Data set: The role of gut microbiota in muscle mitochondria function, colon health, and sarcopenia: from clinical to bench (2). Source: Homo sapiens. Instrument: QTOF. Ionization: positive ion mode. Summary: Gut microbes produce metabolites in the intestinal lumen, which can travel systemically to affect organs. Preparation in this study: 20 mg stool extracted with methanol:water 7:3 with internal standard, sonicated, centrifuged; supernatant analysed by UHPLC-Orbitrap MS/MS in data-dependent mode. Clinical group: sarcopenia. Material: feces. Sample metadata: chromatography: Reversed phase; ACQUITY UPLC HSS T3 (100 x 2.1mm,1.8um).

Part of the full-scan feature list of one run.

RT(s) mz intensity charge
102 150.055 3.5e3 1
103 268.104 6.9e4 1
103 170.996 4.7e3 -
103 203.139 4.3e3 1
103 189.123 2.3e3 -
104 245.982 2.5e3 -
104 132.102 2.3e3 -
104 222.112 1.6e3 -
104 233.149 3.5e3 1
104 152.986 1.7e3 -
105 147.047 2.0e3 -
105 239.113 2.0e3 -
106 164.107 2.1e3 -
106 250.094 3.7e3 1
106 209.128 2.2e3 -
107 279.170 2.3e3 1
107 173.165 1.1e4 1
108 252.110 7.8e4 1
108 136.062 3.7e4 1
108 77.039 3.7e3 -
108 107.049 3.0e3 -
108 79.055 1.7e3 -
109 120.081 1.5e5 1
109 166.087 1.2e5 1
109 103.054 1.2e4 1
109 131.049 4.5e3 1
109 264.054 3.4e3 1
109 149.060 1.8e3 -
110 178.123 2.9e3 1
110 462.232 1.7e3 1
111 319.136 2.7e4 1
111 335.110 1.8e3 1
111 195.112 1.8e3 -
111 314.180 2.7e3 1
112 227.102 4.4e3 -
113 228.160 4.9e3 -
113 309.180 4.6e3 1
113 127.050 3.2e3 -
114 154.050 2.7e3 -
114 210.113 1.7e3 -
114 231.084 3.3e3 -
117 122.058 1.4e4 1
117 198.044 1.1e4 1
118 100.076 4.0e5 1
118 211.119 2.9e3 -
118 273.029 2.4e3 -
118 297.112 2.1e3 -
118 82.065 1.6e3 -
118 199.144 5.2e3 1
118 239.137 4.6e3 -
118 213.123 1.7e3 -
119 217.155 5.2e3 1
120 304.165 2.1e3 -
120 164.107 1.8e3 -
120 260.092 2.0e3 1
121 231.170 4.2e3 1
121 278.102 2.3e3 1
122 182.079 1.1e4 1
122 160.097 4.9e3 1
122 195.121 1.7e3 -
123 196.097 3.9e3 1
123 267.134 1.7e3 -
124 220.118 2.1e4 1
124 242.100 1.0e4 1
124 203.175 1.8e3 -
125 354.152 1.8e3 1
126 338.052 4.6e3 1
126 457.130 2.9e3 -
127 295.165 2.5e3 1
127 218.081 2.9e3 1
128 306.180 1.8e3 -
129 274.202 7.2e4 1
129 341.206 4.2e3 1
130 244.096 6.5e3 1
130 213.098 2.0e3 -
131 231.170 1.6e4 1
131 452.176 1.8e3 1
131 274.107 2.4e3 1
132 174.091 5.8e3 1
133 230.118 2.7e4 1
133 306.170 1.8e3 -
134 254.150 2.8e3 -
135 229.154 4.4e3 1
135 302.138 1.8e3 -
135 225.123 1.7e3 -
137 209.126 2.0e4 -
137 145.134 1.3e4 1
137 86.097 6.3e3 -
137 128.107 4.1e3 1
137 187.145 6.8e4 1
138 230.175 5.8e3 -
138 275.110 4.3e3 -
139 216.102 6.5e3 1
140 274.202 2.2e5 1
140 256.190 1.7e3 1
141 187.180 9.2e3 1
141 266.124 2.5e3 -
142 210.129 5.4e3 1
142 192.095 4.9e3 -
142 193.102 2.8e3 -
142 267.132 1.7e3 -
143 205.097 4.9e3 1
143 245.150 2.2e3 -
143 261.131 9.8e3 1
143 188.071 7.6e3 1
143 239.149 6.3e3 1
144 231.170 3.2e3 1
144 146.117 2.4e3 -
144 185.012 1.8e3 -
144 293.159 1.7e3 -
146 317.207 5.0e3 1
146 539.230 2.5e3 1
146 200.047 1.0e4 1
146 154.042 6.7e3 1
147 293.185 1.6e3 -
147 209.128 3.2e3 -
149 144.048 3.3e3 -
149 321.154 1.8e3 1
150 187.181 2.8e4 1
150 323.196 2.9e3 1
151 377.178 4.1e3 1
152 100.076 1.1e4 1
152 196.094 2.6e3 -
152 174.112 2.3e3 -
152 279.170 1.6e3 -
154 265.155 1.8e3 -
154 228.123 3.5e3 -
154 256.191 2.0e3 -
154 450.175 1.7e3 1
155 214.123 1.8e3 1
156 114.092 2.3e5 1
156 136.074 9.5e3 1
156 212.059 4.0e3 1
156 70.065 1.9e3 -
157 319.136 2.2e3 -
157 245.186 2.6e3 1
157 158.118 2.1e3 -
159 210.112 5.9e3 1
159 293.149 2.7e3 1
159 320.196 2.4e3 -
160 305.157 1.2e4 1
160 300.201 6.3e3 1
160 283.175 5.3e3 1
160 272.185 3.9e3 1
160 162.055 9.6e3 1
161 248.114 1.1e4 1
162 331.223 4.2e3 -
162 295.165 3.0e3 1
163 201.159 5.5e3 1
163 223.142 2.0e3 -
163 309.180 1.9e3 -
164 215.081 4.7e3 1
165 314.196 9.8e3 1
165 244.133 4.6e3 1
166 114.092 4.1e3 1
166 210.113 1.9e4 1
166 245.186 4.3e3 1
169 335.171 2.8e3 1
170 256.191 6.5e3 1
170 196.097 2.4e3 -
170 229.097 2.0e3 -
170 290.102 1.7e3 1
172 221.165 1.0e4 1
173 344.228 1.2e4 1
173 349.183 8.0e3 1
173 327.201 2.5e3 -
173 232.097 2.2e3 -
175 234.133 1.2e4 1
175 256.116 5.6e3 1
175 237.123 1.8e3 -
176 188.107 4.0e3 1
178 331.223 4.6e3 1
180 245.186 2.8e3 1
180 279.170 2.3e3 1
180 99.044 2.1e3 -
181 281.150 2.6e3 1
182 185.097 2.7e3 -
182 306.127 2.4e3 1
182 82.071 2.1e3 -
182 173.097 1.6e3 -
182 110.065 1.1e4 1
183 307.165 1.8e3 -
183 229.097 5.8e3 1
184 525.266 3.5e3 1
184 388.254 1.5e4 1
184 231.113 9.1e3 1
184 393.209 8.8e3 1
184 158.096 4.0e3 1
184 185.107 2.7e3 -
185 256.191 5.6e3 1
186 303.227 2.6e3 1
188 274.202 2.2e4 1
188 100.076 4.2e3 -
188 188.128 1.7e3 -
189 387.223 1.7e3 -
190 244.096 6.3e3 1
190 525.266 2.8e3 1
190 258.206 2.4e4 1
190 231.113 8.2e3 -
190 185.107 4.6e3 1
190 158.096 4.1e3 1
190 183.092 4.0e3 -
191 309.180 1.9e3 1
193 241.097 2.8e3 1
193 345.238 2.0e3 1
194 432.280 2.2e4 1
194 437.235 9.1e3 1
194 453.208 1.7e3 -
196 258.207 1.1e6 1
196 240.196 2.0e4 1
196 280.188 2.6e3 1
198 227.081 1.5e4 1
198 181.076 2.0e3 -
198 209.071 1.8e3 -
199 235.182 7.3e5 1
199 86.097 3.3e4 1
199 257.162 3.0e3 -
203 476.306 2.3e4 1
203 481.262 8.9e3 1
203 497.234 1.6e3 -
206 183.092 2.8e3 -
207 184.096 1.9e3 -
208 253.180 2.1e3 -
210 239.119 4.3e3 1
210 144.081 2.0e3 -
211 520.332 1.8e4 1
211 525.287 6.0e3 1
211 267.120 2.8e3 1
212 179.117 2.2e3 -
214 323.160 3.8e3 1
215 305.149 3.5e3 1
216 319.128 2.0e3 -
216 341.110 1.8e3 -
217 564.358 1.1e4 1
217 569.313 3.9e3 1
219 357.181 2.0e3 1
220 156.102 2.7e3 -
220 170.117 6.1e3 1
220 323.159 3.1e3 1
220 345.142 2.8e3 1
220 188.128 2.8e3 -
220 182.081 1.9e3 -
220 138.092 1.7e3 -
222 265.104 4.3e3 1
222 186.113 2.2e3 -
222 225.111 1.9e3 -
224 608.384 5.8e3 1
224 613.339 1.9e3 1
226 300.217 1.1e4 1
227 226.144 1.8e3 -
229 148.076 3.0e3 -
229 652.410 2.3e3 1
231 509.271 1.7e3 1
233 134.060 6.1e3 1
233 232.028 2.3e3 -
234 235.107 5.0e3 1
234 257.090 4.6e3 1
234 309.181 4.7e3 1
235 100.076 2.4e3 -
235 202.144 1.7e3 -
237 229.191 2.0e3 -
237 325.175 4.5e3 1
240 347.157 2.1e3 1
240 182.081 1.9e3 -
240 238.107 1.6e3 -
240 164.070 2.1e3 -
244 146.060 1.4e4 1
244 272.221 2.1e3 -
245 130.065 3.0e3 -
245 509.270 1.6e3 1
247 243.091 2.8e3 -
248 337.176 7.5e3 1
248 164.071 3.2e3 -
249 359.158 9.7e3 1
249 182.082 7.2e3 1
249 374.243 4.7e3 1
249 695.324 2.1e3 -
249 375.131 1.7e3 1
250 609.326 2.6e3 1
250 611.342 1.8e3 1
252 111.068 2.1e3 -
252 110.060 1.8e3 -
252 140.107 1.1e5 1
252 162.089 4.8e3 1
252 238.075 1.8e3 -
253 635.307 2.0e4 1
255 509.271 9.0e3 1
255 335.185 1.7e3 1
255 317.175 1.8e3 -
255 211.148 1.7e3 -
257 218.212 1.3e4 1
258 637.322 3.3e4 1
259 468.250 8.1e4 1
261 185.115 5.5e4 1
261 163.133 9.3e3 1
261 107.070 3.7e3 -
261 261.101 2.6e3 -
262 353.206 2.4e3 1
262 89.060 3.5e3 -
263 337.175 2.8e3 1
263 339.191 2.8e3 1
263 359.157 2.8e3 1
265 281.005 4.6e3 1
265 262.238 3.1e3 1
265 609.327 7.7e3 1
266 470.265 6.6e4 1
267 699.356 8.2e3 1
267 182.082 7.4e3 1
267 361.173 6.7e3 1
267 164.071 4.1e3 1
267 210.113 2.4e3 1
269 418.212 5.0e3 1
269 237.154 8.0e4 1
269 178.117 2.1e4 1
269 259.135 9.7e3 1
269 177.110 9.3e3 -
269 473.299 7.7e3 1
269 236.147 1.8e3 -
270 611.343 7.8e3 1
272 351.191 1.8e3 1
275 305.186 1.3e4 1
276 323.196 3.1e3 1
276 345.178 2.9e3 1
276 181.024 2.6e3 -
276 216.033 1.9e3 -
277 319.166 2.2e4 1
277 341.147 8.8e3 1
277 659.304 7.4e3 1
277 229.141 6.3e3 1
277 637.322 3.3e3 1
277 303.171 5.6e3 1
277 207.159 4.9e3 1
277 343.162 1.9e3 1
278 420.228 3.6e3 1
278 623.343 3.0e4 1
278 645.323 1.9e3 1
279 613.298 6.0e3 1
281 593.335 7.4e5 1
281 615.314 1.1e4 1
282 591.319 2.4e5 1
282 631.282 2.0e3 1
284 595.350 4.6e5 1
284 617.329 3.8e3 1
286 621.327 2.1e3 -
288 343.162 2.2e3 1
289 321.181 6.1e3 1
292 407.137 7.7e3 1
294 335.196 7.0e3 1
294 210.113 6.1e3 1
294 389.204 2.6e3 1
296 623.343 2.2e4 1
296 333.181 1.2e4 1
296 387.189 5.0e3 1
298 625.359 2.6e4 1
298 621.327 4.6e3 1
304 185.115 3.3e3 -
305 545.311 5.1e3 1
305 333.181 1.8e3 -
307 547.327 4.3e3 1
309 307.096 3.6e4 1
309 243.134 6.2e3 1
309 329.077 1.9e3 -
310 607.347 3.4e3 1
311 609.363 2.3e3 1
318 238.063 1.5e4 1
318 294.089 9.3e3 1
318 409.152 8.3e3 1
318 321.180 2.2e3 1
320 335.196 6.2e3 1
320 210.112 4.2e3 1
320 389.204 2.9e3 1
321 246.243 8.2e3 1
322 547.328 5.9e4 1
323 549.344 9.8e4 1
326 290.269 2.5e3 1
331 307.202 1.4e4 1
331 329.184 4.0e3 1
331 180.102 2.8e3 1
331 323.195 2.0e3 1
333 395.197 3.2e3 1
335 278.175 1.7e3 -
337 337.212 3.0e3 1
337 305.185 2.7e3 1
337 359.194 1.7e3 -
338 128.027 3.2e3 -
340 427.267 7.6e3 1
342 397.212 2.5e3 1
342 398.342 4.3e4 1
342 379.296 1.4e4 1
344 511.339 5.9e3 1
344 453.336 4.7e3 1
344 435.325 2.6e3 1
346 335.160 2.0e3 1
347 244.191 1.6e3 1
348 226.180 3.7e3 1
348 266.173 2.6e3 -
355 400.357 2.6e4 1
360 331.165 1.9e3 1
362 298.274 2.4e3 1
364 398.341 4.4e3 1
